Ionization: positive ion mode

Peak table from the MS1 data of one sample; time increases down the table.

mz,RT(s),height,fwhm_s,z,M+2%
543.575,957,1.6e1,4,-,-
441.318,958,4.9e1,9,-,-
658.617,958,4.7e1,3,-,-
146.980,958,3.7e1,5,-,-
675.650,958,3.2e1,5,-,-
110.018,958,2.8e1,18,-,-
705.695,958,2.7e1,3,-,-
507.467,958,2.3e1,4,-,-
186.144,958,2.1e1,4,-,-
162.912,958,1.2e1,4,-,-
570.585,958,4.8e1,3,-,-
506.469,958,4.1e1,20,-,-
112.517,958,3.7e1,11,-,-
653.679,958,2.0e1,4,-,-
593.587,959,6.6e1,14,-,-
551.534,959,5.7e1,19,-,-
633.614,959,5.4e1,13,-,-
511.514,959,3.6e1,5,-,-
640.590,959,3.5e1,4,-,-
507.263,959,2.2e1,4,-,-
466.429,959,1.9e1,6,-,-
165.990,959,1.6e1,6,-,-
738.687,959,1.2e1,5,-,-
581.584,959,6.8e1,29,-,-
717.698,959,2.2e1,6,-,-
689.673,959,2.1e1,10,-,-
217.107,959,1.1e1,4,-,-
623.631,960,5.6e1,7,-,-
603.570,960,4.8e1,7,-,-
702.690,960,4.5e1,8,1,-
631.607,960,3.7e1,3,-,-
714.690,960,3.0e1,8,-,-
516.459,960,2.1e1,4,-,-
523.504,960,4.2e1,6,-,-
535.506,960,3.8e1,10,-,-
639.653,960,3.6e1,5,-,-
514.530,960,3.2e1,5,-,-
643.597,960,2.9e1,4,-,-
456.463,960,2.4e1,5,-,-
607.604,961,6.2e1,7,-,-
617.585,961,5.2e1,10,-,-
525.518,961,4.7e1,7,-,-
625.643,961,3.7e1,9,-,-
520.490,961,5.2e1,11,-,-
496.481,961,5.2e1,6,-,-
619.591,961,5.1e1,6,-,-
539.534,961,5.0e1,9,-,-
558.502,961,3.8e1,6,-,-
702.675,961,3.4e1,5,-,-
519.467,961,2.0e1,5,-,-
226.951,962,6.7e1,6,-,-
586.528,962,6.6e1,7,-,-
672.644,962,5.8e1,7,-,-
692.694,962,4.5e1,13,-,-
146.983,962,4.4e1,6,-,-
570.592,962,4.2e1,12,-,-
686.664,962,4.0e1,4,-,-
407.338,962,2.9e1,4,-,-
693.679,962,2.1e1,5,-,-
478.433,962,1.9e1,5,-,-
595.599,962,6.3e1,19,-,-
674.659,962,5.7e1,24,1,-
569.581,962,5.6e1,22,-,-
637.643,962,4.5e1,3,-,-
480.449,962,4.0e1,11,-,-
661.646,962,3.9e1,10,-,-
615.561,962,3.2e1,10,-,-
573.513,962,3.2e1,13,-,-
483.466,962,2.5e1,6,-,-
652.667,963,6.2e1,7,-,-
702.858,963,1.2e1,5,-,-
607.593,964,6.8e1,7,-,-
143.960,964,6.3e1,21,-,-
549.514,964,5.1e1,5,-,-
688.672,964,4.9e1,15,-,-
561.515,964,4.4e1,22,-,-
430.919,964,3.8e1,7,-,-
584.610,964,3.4e1,5,-,-
541.548,964,3.4e1,3,-,-
601.562,964,3.0e1,4,-,-
658.627,964,6.3e1,20,-,-
567.560,964,6.3e1,4,-,-
556.566,964,4.5e1,4,-,-
362.926,964,2.0e1,9,-,-
454.441,964,1.9e1,4,-,-
621.610,965,5.6e1,11,-,-
676.670,965,5.6e1,16,-,-
600.551,965,5.2e1,7,-,-
690.690,965,4.8e1,13,-,-
555.574,965,4.8e1,7,-,-
728.710,965,3.0e1,10,-,-
514.524,965,2.7e1,4,-,-
657.597,965,2.4e1,3,-,-
599.622,965,1.6e1,3,-,-
560.518,965,6.6e1,5,-,-
537.517,965,5.2e1,10,-,-
637.632,965,4.9e1,3,-,-
628.582,965,4.6e1,5,-,-
651.650,965,4.4e1,6,-,-
527.525,965,2.2e1,4,-,-
566.875,965,1.5e1,5,-,-
638.650,966,6.5e1,4,-,-
496.491,966,5.7e1,5,-,-
546.497,966,5.6e1,6,-,-
654.598,966,3.5e1,4,-,-
633.611,966,4.8e1,4,-,-
575.531,966,4.6e1,6,-,-
535.505,966,4.3e1,13,-,-
341.270,966,2.0e1,7,-,-
456.452,966,1.8e1,5,-,-
577.553,967,5.5e1,8,-,-
597.611,967,4.7e1,12,-,-
670.624,967,3.9e1,12,-,-
653.658,967,3.3e1,4,-,-
541.559,967,3.3e1,4,-,-
441.312,967,2.7e1,3,-,-
223.988,967,2.4e1,6,-,-
512.512,967,6.6e1,10,-,-
598.620,967,4.9e1,7,-,-
642.589,967,4.8e1,4,-,-
702.695,967,4.0e1,4,-,-
645.612,967,3.5e1,8,-,-
661.650,967,3.3e1,6,-,-
472.480,967,2.4e1,9,-,-
479.431,967,1.5e1,14,-,-
469.453,967,1.4e1,4,-,-
249.915,967,1.3e1,5,-,-
738.687,967,1.3e1,4,-,-
115.964,967,1.3e1,7,-,-
673.639,968,3.3e1,12,-,-
696.634,968,2.8e1,6,-,-
129.988,968,2.2e1,12,-,-
243.884,968,2.1e1,5,-,-
740.708,968,1.7e1,5,-,-
559.496,968,1.5e1,6,-,-
637.643,968,5.3e1,10,-,-
498.503,968,5.3e1,12,1,-
614.553,968,5.2e1,4,-,-
649.643,968,5.1e1,5,-,-
572.504,968,4.2e1,6,-,-
601.542,968,3.5e1,9,-,-
587.521,968,2.7e1,9,-,-
619.443,968,1.6e1,8,-,-
141.961,969,5.9e1,4,-,-
628.574,969,4.9e1,3,-,-
617.576,969,4.0e1,10,-,-
112.519,969,2.9e1,4,-,-
730.716,969,2.8e1,8,-,-
570.472,969,2.4e1,6,-,-
393.302,969,1.9e1,10,-,-
102.087,969,1.6e1,5,-,-
495.476,969,1.5e1,3,-,-
507.275,969,1.3e1,4,-,-
496.476,969,6.1e1,6,-,-
663.657,969,4.4e1,4,-,-
677.686,969,2.8e1,4,-,-
710.665,969,2.7e1,4,-,-
685.637,969,2.0e1,9,-,-
603.561,970,5.0e1,7,-,-
542.555,970,4.8e1,8,-,-
688.665,970,4.6e1,13,-,-
146.980,970,4.3e1,7,-,-
532.480,970,4.3e1,4,-,-
561.524,970,3.9e1,6,-,-
680.689,970,3.2e1,3,-,-
103.959,970,2.7e1,5,-,-
505.451,970,1.8e1,6,-,-
355.290,970,1.5e1,4,-,-
685.431,970,1.4e1,4,-,-
595.603,970,6.4e1,5,-,-
522.496,970,5.9e1,7,-,-
605.575,970,5.4e1,3,-,-
633.617,970,4.3e1,8,-,-
651.664,970,4.2e1,5,-,-
666.698,970,3.8e1,4,-,-
665.664,970,3.7e1,11,-,-
629.572,970,3.6e1,4,-,-
103.956,970,3.3e1,9,-,-
546.508,971,5.5e1,4,-,-
643.591,971,3.3e1,11,-,-
714.683,971,2.6e1,5,-,-
575.391,971,1.8e1,4,-,-
341.264,971,1.8e1,8,-,-
591.564,971,5.7e1,16,-,-
609.604,971,4.9e1,6,-,-
549.525,971,4.7e1,8,-,-
706.709,971,3.5e1,5,-,-
362.931,971,2.8e1,9,-,-
470.472,971,2.3e1,4,-,-
142.989,971,2.1e1,6,-,-
337.330,972,2.6e1,3,-,-
112.516,972,1.7e1,6,-,-
301.149,972,1.2e1,4,-,-
644.606,972,6.8e1,3,-,-
628.584,972,5.2e1,5,-,-
647.625,972,4.6e1,10,-,-
525.515,972,4.1e1,11,-,-
704.693,972,3.7e1,5,-,-
528.436,972,1.7e1,6,-,-
662.649,973,6.7e1,6,-,-
560.519,973,6.1e1,4,-,-
642.602,973,5.8e1,14,-,-
621.617,973,5.6e1,7,-,-
520.487,973,5.4e1,18,-,-
607.601,973,5.4e1,6,-,-
672.636,973,4.8e1,15,-,-
575.521,973,4.6e1,5,-,-
559.511,973,3.2e1,5,-,-
687.662,973,3.0e1,4,-,-
507.469,973,2.2e1,6,-,-
555.570,973,4.8e1,2,-,-
702.681,973,4.3e1,10,-,-
469.921,973,1.7e1,6,-,-
838.823,973,1.2e1,5,-,-
560.383,973,1.1e1,3,-,-
565.554,974,6.9e1,9,-,-
614.564,974,4.9e1,6,-,-
498.498,974,4.6e1,6,-,-
677.662,974,3.2e1,4,-,-
468.451,974,2.7e1,4,-,-
471.322,974,2.3e1,3,-,-
516.453,974,2.0e1,8,-,-
326.878,974,1.6e1,4,-,-
663.447,974,1.5e1,5,-,-
619.596,974,6.0e1,11,-,-
652.672,974,5.2e1,11,-,-
600.558,974,5.1e1,7,-,-
692.693,974,4.4e1,4,-,-
541.558,974,3.3e1,4,-,-
707.711,974,2.3e1,3,-,-
681.712,974,1.6e1,4,-,-
450.397,974,1.2e1,4,-,-
676.669,975,5.4e1,6,-,-
184.983,975,5.2e1,7,-,-
672.648,975,4.9e1,16,-,-
561.516,975,3.5e1,3,-,-
140.997,975,3.5e1,7,-,-
585.521,975,3.4e1,5,-,-
443.332,975,3.2e1,6,-,-
673.638,975,3.1e1,5,-,-
718.722,975,2.7e1,6,-,-
712.675,975,2.1e1,4,-,-
304.970,975,1.2e1,3,-,-
551.535,975,5.9e1,26,-,-
512.516,975,5.7e1,19,-,-
338.344,975,4.2e1,12,-,-
603.564,975,3.9e1,3,-,-
494.462,975,3.8e1,5,-,-
611.615,975,3.6e1,5,-,-
518.468,975,3.2e1,5,-,-
696.646,975,2.3e1,8,-,-
641.583,975,2.1e1,5,-,-
593.585,976,6.8e1,8,-,-
644.618,976,6.8e1,4,-,-
546.498,976,5.2e1,10,-,-
525.526,976,4.5e1,14,-,-
430.912,976,4.4e1,5,-,-
670.636,976,3.4e1,9,-,-
708.699,976,2.2e1,3,-,-
613.639,976,2.1e1,9,-,-
466.436,976,2.1e1,3,-,-
685.437,976,1.9e1,4,-,-
147.933,976,1.9e1,3,-,-
567.567,976,6.4e1,10,-,-
623.626,976,5.3e1,10,-,-
686.664,976,4.8e1,13,-,-
572.513,976,4.4e1,21,-,-
558.502,976,3.9e1,5,-,-
651.650,976,3.6e1,4,-,-
684.645,976,3.1e1,3,-,-
602.569,977,6.5e1,4,-,-
595.599,977,5.6e1,3,-,-
498.505,977,4.9e1,5,1,-
549.507,977,3.5e1,3,-,-
679.678,977,2.9e1,5,-,-
726.676,977,2.3e1,8,-,-
197.972,977,1.5e1,5,-,-
674.654,977,6.1e1,6,-,-
640.585,977,3.8e1,4,-,-
584.611,977,3.2e1,4,-,-
485.359,977,2.3e1,5,-,-
545.478,977,2.1e1,3,-,-
462.851,977,1.1e1,4,-,-
664.664,978,5.8e1,14,-,-
666.686,978,5.1e1,6,-,-
583.592,978,4.9e1,16,-,-
700.669,978,3.4e1,10,-,-
362.928,978,3.4e1,5,-,-
521.485,978,2.7e1,5,-,-
355.276,978,2.0e1,6,-,-
634.887,978,1.6e1,5,-,-
571.588,978,1.3e1,4,-,-
690.674,978,4.3e1,4,-,-
182.969,978,3.9e1,8,-,-
575.531,978,3.7e1,4,-,-
413.278,978,3.6e1,3,-,-
587.528,978,2.6e1,4,-,-
504.457,978,1.9e1,7,-,-
635.630,979,4.6e1,7,-,-
670.616,979,3.7e1,4,-,-
566.878,979,2.6e1,6,-,-
470.478,979,2.3e1,6,-,-
139.990,979,4.2e1,15,-,-
555.563,979,3.5e1,4,-,-
661.644,979,3.5e1,17,-,-
509.486,979,3.1e1,6,-,-
487.363,979,3.1e1,7,-,-
441.325,979,2.9e1,3,-,-
768.732,979,1.2e1,5,-,-
142.993,979,1.1e1,3,-,-
638.660,980,5.9e1,5,-,-
702.694,980,4.7e1,5,-,-
617.585,980,4.6e1,8,-,-
494.474,980,4.4e1,6,-,-
523.504,980,4.3e1,16,-,-
659.634,980,3.8e1,18,-,-
484.486,980,3.6e1,15,-,-
535.491,980,3.1e1,3,-,-
129.989,980,2.7e1,5,-,-
100.010,980,1.6e1,7,-,-
614.558,980,6.5e1,9,-,-
560.520,980,6.2e1,5,1,-
642.591,980,4.8e1,5,1,-
625.642,980,3.6e1,7,-,-
145.960,980,2.5e1,4,-,-
498.497,981,4.1e1,5,-,-
656.607,981,4.1e1,10,-,-
591.556,981,3.9e1,5,-,-
698.662,981,3.9e1,3,-,-
704.696,981,3.9e1,3,-,-
651.638,981,3.8e1,5,-,-
443.339,981,3.1e1,4,-,-
677.672,981,2.9e1,4,-,-
693.688,981,2.5e1,6,-,-
718.728,981,2.3e1,4,1,-
111.517,981,2.1e1,14,-,-
556.468,981,1.6e1,4,-,-
925.658,981,1.3e1,3,-,-
283.222,981,1.3e1,11,-,-
685.427,981,1.2e1,3,-,-
577.552,981,5.6e1,10,-,-
663.658,981,3.8e1,3,-,-
549.531,981,3.7e1,3,-,-
541.548,981,3.5e1,19,-,-
558.493,981,3.2e1,6,-,-
716.695,981,3.1e1,8,-,-
357.257,981,1.9e1,5,-,-
571.604,981,1.5e1,3,-,-
442.355,981,1.3e1,5,-,-
112.520,981,1.3e1,5,-,-
534.499,982,6.7e1,7,-,-
567.561,982,6.0e1,5,-,-
595.593,982,6.0e1,8,-,-
652.666,982,5.8e1,5,-,-
628.579,982,5.3e1,14,-,-
680.703,982,2.6e1,4,-,-
505.456,982,2.1e1,7,-,-
105.954,982,1.4e1,3,-,-
589.547,982,4.4e1,17,-,-
338.349,982,3.7e1,4,-,-
482.462,982,3.6e1,4,-,-
686.651,982,3.4e1,11,-,-
631.584,982,3.3e1,3,-,-
186.147,982,1.7e1,5,-,-
477.404,982,1.3e1,6,-,-
624.641,983,6.3e1,6,-,-
184.989,983,3.7e1,3,-,-
659.637,983,3.4e1,4,-,-
492.455,983,2.9e1,18,-,-
514.520,983,2.7e1,3,-,-
313.238,983,1.9e1,5,-,-
486.495,983,1.9e1,7,-,-
637.640,983,4.1e1,5,-,-
597.621,983,3.9e1,5,-,-
452.289,983,1.5e1,4,-,-
565.546,984,5.1e1,12,-,-
586.531,984,4.7e1,5,-,-
706.714,984,2.6e1,8,-,-
545.485,984,2.5e1,3,-,-
574.534,984,6.9e1,6,-,-
593.583,984,6.5e1,12,-,-
670.626,984,4.1e1,11,1,-
494.467,984,3.8e1,7,-,-
665.663,984,3.3e1,7,-,-
726.690,984,2.4e1,5,-,-
469.926,984,2.1e1,5,-,-
676.675,985,6.3e1,14,-,-
563.528,985,4.9e1,5,-,-
690.687,985,4.8e1,6,-,-
672.637,985,4.6e1,8,-,-
539.538,985,4.6e1,5,-,-
556.570,985,4.3e1,6,-,-
645.607,985,3.8e1,11,-,-
129.988,985,3.4e1,16,-,-
653.678,985,3.3e1,4,-,-
498.909,985,3.2e1,3,-,-
837.579,985,3.1e1,4,-,-
679.668,985,3.0e1,6,-,-
480.449,985,2.7e1,3,-,-
543.570,985,2.2e1,9,-,-
